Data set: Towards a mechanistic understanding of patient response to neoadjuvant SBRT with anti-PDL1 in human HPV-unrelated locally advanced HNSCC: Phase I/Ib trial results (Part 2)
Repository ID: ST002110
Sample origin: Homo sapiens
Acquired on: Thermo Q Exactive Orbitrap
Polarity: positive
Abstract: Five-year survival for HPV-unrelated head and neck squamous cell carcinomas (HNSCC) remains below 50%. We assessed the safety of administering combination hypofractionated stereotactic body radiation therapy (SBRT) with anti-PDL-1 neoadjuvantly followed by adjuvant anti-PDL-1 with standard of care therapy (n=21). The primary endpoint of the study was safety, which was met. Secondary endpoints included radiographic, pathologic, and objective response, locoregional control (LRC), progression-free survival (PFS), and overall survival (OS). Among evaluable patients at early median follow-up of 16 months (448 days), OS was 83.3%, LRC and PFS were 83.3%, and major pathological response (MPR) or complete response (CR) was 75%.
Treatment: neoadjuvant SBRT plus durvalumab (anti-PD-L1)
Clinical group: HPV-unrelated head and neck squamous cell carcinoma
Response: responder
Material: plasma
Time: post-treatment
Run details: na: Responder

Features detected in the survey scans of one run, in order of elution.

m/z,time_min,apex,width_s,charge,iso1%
129.091,1.53,2.5e4,8,-,-
184.026,1.53,2.4e4,2,-,-
101.079,1.53,2.4e4,4,-,-
365.370,1.54,3.4e4,6,-,-
155.993,1.54,2.6e4,2,-,-
377.876,1.54,1.7e5,25,-,-
375.878,1.54,1.7e5,8,-,-
676.839,1.54,6.0e4,8,-,-
148.063,1.54,4.1e4,5,-,-
125.096,1.54,3.9e4,29,-,-
356.864,1.54,3.7e4,4,-,-
101.096,1.54,3.6e4,23,-,-
101.011,1.54,3.4e4,6,-,-
392.957,1.54,2.9e4,7,-,-
123.117,1.54,2.5e4,3,-,-
136.021,1.54,2.2e4,2,-,-
252.071,1.55,2.0e5,18,-,-
125.107,1.55,1.5e5,18,-,-
112.519,1.55,7.6e4,2,-,-
314.962,1.55,5.2e4,8,-,-
359.369,1.55,5.0e4,14,-,-
209.092,1.55,5.0e4,5,-,-
141.102,1.55,4.5e4,10,-,-
215.045,1.55,4.4e4,11,-,-
229.055,1.55,4.0e4,14,-,-
160.133,1.55,3.9e4,9,-,-
146.047,1.55,3.8e4,8,-,-
224.011,1.55,3.4e4,2,-,-
89.071,1.55,3.3e4,10,-,-
103.054,1.55,2.4e4,3,-,-
779.856,1.55,3.8e5,6,1,28
224.076,1.55,2.5e5,18,-,-
162.149,1.55,7.3e4,6,-,-
85.065,1.55,7.3e4,22,-,-
647.797,1.55,4.5e4,15,-,-
361.869,1.55,4.4e4,16,-,-
124.039,1.55,3.9e4,21,-,-
143.107,1.55,3.6e4,7,-,-
128.070,1.55,3.6e4,16,-,-
85.028,1.55,2.7e4,6,-,-
122.096,1.55,2.6e4,4,-,-
468.852,1.55,2.6e4,7,-,-
145.035,1.55,2.5e4,3,-,-
112.519,1.56,6.3e4,2,-,-
717.878,1.56,3.9e4,4,-,-
85.078,1.56,3.8e4,6,-,-
187.126,1.56,3.3e4,13,-,-
83.085,1.56,3.2e4,15,-,-
719.697,1.56,3.0e4,3,-,-
140.982,1.56,2.7e4,3,-,-
165.091,1.56,2.4e4,5,-,-
189.980,1.56,2.0e4,3,-,-
221.060,1.56,1.8e4,3,-,-
731.856,1.57,4.0e4,2,-,-
113.023,1.57,2.6e4,3,-,-
225.080,1.57,2.5e4,3,-,-
682.754,1.57,2.2e4,3,-,-
104.107,1.57,2.0e5,17,-,-
731.705,1.57,1.3e5,27,-,-
111.092,1.57,3.6e4,5,-,-
92.070,1.57,3.2e4,3,-,-
620.786,1.57,2.7e4,9,-,-
143.118,1.58,7.5e4,18,-,-
117.102,1.58,6.4e4,17,-,-
98.096,1.59,3.8e4,18,-,-
507.913,1.59,2.8e4,6,-,-
116.966,1.59,2.8e4,5,-,-
101.011,1.59,2.6e4,2,-,-
118.527,1.59,2.3e4,3,-,-
111.044,1.59,2.3e4,4,-,-
266.086,1.59,2.2e4,3,-,-
114.971,1.59,2.0e4,4,-,-
197.153,1.59,2.5e4,9,-,-
195.138,1.60,3.2e4,10,-,-
572.767,1.60,2.6e4,4,-,-
183.138,1.60,2.6e4,5,-,-
129.066,1.60,2.2e4,4,-,-
586.803,1.60,2.2e4,3,-,-
159.084,1.61,3.7e4,14,-,-
227.200,1.61,3.3e4,15,-,-
92.070,1.61,3.1e4,4,-,-
130.123,1.61,2.7e4,4,-,-
544.799,1.62,3.2e4,3,-,-
97.040,1.62,2.4e4,5,-,-
91.006,1.62,2.3e5,4,-,-
151.075,1.62,3.6e4,8,-,-
773.717,1.62,3.1e4,7,-,-
128.118,1.62,2.7e4,3,-,-
174.112,1.62,2.5e4,4,-,-
365.370,1.62,1.9e4,2,-,-
128.107,1.63,1.0e5,15,-,-
142.123,1.63,5.0e4,18,-,-
236.039,1.63,4.5e4,8,-,-
698.730,1.63,4.4e4,12,-,-
208.044,1.63,4.2e4,5,-,-
116.107,1.63,3.9e4,21,-,-
185.153,1.63,3.1e4,9,-,-
142.549,1.63,3.1e4,3,-,-
155.993,1.63,3.1e4,5,-,-
775.778,1.63,3.0e4,4,-,-
127.123,1.63,2.7e4,4,-,-
119.081,1.63,2.6e4,7,-,-
100.087,1.63,2.5e4,3,-,-
103.086,1.63,2.5e4,3,-,-
221.060,1.63,2.4e4,1,-,-
140.082,1.63,2.3e4,2,-,-
142.984,1.63,1.9e4,6,-,-
164.136,1.64,1.0e5,17,-,-
122.547,1.64,5.8e4,3,-,-
132.035,1.64,4.7e4,4,-,-
153.127,1.64,4.2e4,35,-,-
208.014,1.64,4.1e4,4,-,-
138.480,1.64,3.3e4,4,-,-
249.040,1.64,3.0e4,5,-,-
269.211,1.64,2.6e4,5,-,-
94.065,1.64,2.3e4,4,-,-
99.044,1.64,1.0e5,55,-,-
143.930,1.64,9.2e4,30,-,-
122.534,1.64,5.2e4,8,-,-
148.097,1.64,4.9e4,18,-,-
116.524,1.64,3.1e4,2,-,-
101.012,1.64,3.1e4,3,-,-
126.055,1.64,2.9e4,6,-,-
773.748,1.64,2.8e4,6,-,-
388.393,1.64,2.4e4,2,-,-
69.070,1.65,4.4e5,18,-,-
219.019,1.65,3.6e4,5,-,-
220.051,1.65,3.2e4,6,-,-
99.014,1.65,4.9e4,11,-,-
119.957,1.66,3.6e4,13,-,-
142.985,1.66,3.0e4,2,-,-
223.080,1.66,2.6e4,3,-,-
387.893,1.66,2.2e4,2,-,-
510.861,1.66,8.4e4,9,-,-
106.094,1.66,6.5e4,14,-,-
707.669,1.66,4.6e4,6,-,-
713.703,1.66,2.5e4,2,-,-
245.034,1.67,8.9e4,6,-,-
759.696,1.67,8.3e4,8,-,-
291.951,1.67,8.0e4,8,-,-
248.042,1.67,7.7e4,5,-,-
207.016,1.67,5.6e4,5,-,-
699.864,1.67,5.3e4,4,-,-
863.720,1.67,3.4e4,2,-,-
138.980,1.67,2.9e4,2,-,-
118.977,1.67,2.8e4,4,-,-
719.700,1.67,2.8e4,6,-,-
712.751,1.67,7.5e4,8,-,-
727.707,1.67,4.1e4,12,-,-
87.100,1.67,3.6e4,4,-,-
381.013,1.67,3.1e4,6,-,-
250.075,1.67,3.0e4,10,-,-
210.061,1.68,4.3e5,5,1,7
199.988,1.68,3.8e5,9,-,-
194.117,1.68,3.3e5,2,-,-
161.969,1.68,1.2e5,6,-,-
176.972,1.68,1.0e5,6,-,-
748.698,1.68,9.5e4,2,-,-
227.982,1.68,8.0e4,9,-,-
294.101,1.68,6.5e4,5,-,-
129.018,1.68,6.1e4,7,-,-
155.974,1.68,4.8e4,7,-,-
156.966,1.68,4.5e4,6,-,-
139.003,1.68,3.9e4,4,-,-
237.954,1.68,3.8e4,6,-,-
132.065,1.68,3.6e4,6,-,-
199.180,1.68,3.6e4,29,-,-
332.977,1.68,3.4e4,6,-,-
315.079,1.68,3.1e4,2,-,-
219.966,1.68,3.0e4,3,-,-
115.954,1.68,2.9e4,3,-,-
183.138,1.68,2.9e4,4,-,-
344.014,1.68,2.6e4,2,-,-
242.982,1.69,3.4e5,10,-,-
126.972,1.69,3.0e5,18,-,-
136.076,1.69,2.1e5,16,-,-
186.956,1.69,2.1e5,8,-,-
143.959,1.69,1.3e5,10,-,-
757.727,1.69,1.2e5,15,-,-
193.034,1.69,9.6e4,5,-,-
125.071,1.69,6.8e4,5,-,-
175.024,1.69,6.0e4,3,-,-
289.980,1.69,5.9e4,7,-,-
147.029,1.69,5.8e4,4,-,-
155.993,1.69,4.2e4,4,-,-
776.727,1.69,4.1e4,9,-,-
687.864,1.69,3.3e4,1,-,-
750.749,1.69,3.1e4,2,-,-
658.739,1.69,3.1e4,3,-,-
378.378,1.69,3.0e4,8,-,-
115.039,1.69,2.6e4,5,-,-
91.006,1.70,2.9e5,4,-,-
472.201,1.70,8.4e4,1,-,-
129.102,1.70,6.5e4,1,-,-
127.039,1.70,6.4e4,3,-,-
101.012,1.70,5.4e4,2,-,-
731.855,1.70,4.2e4,2,-,-
127.972,1.70,3.4e4,11,-,-
376.878,1.70,2.3e5,26,-,-
201.076,1.70,2.2e5,1,-,-
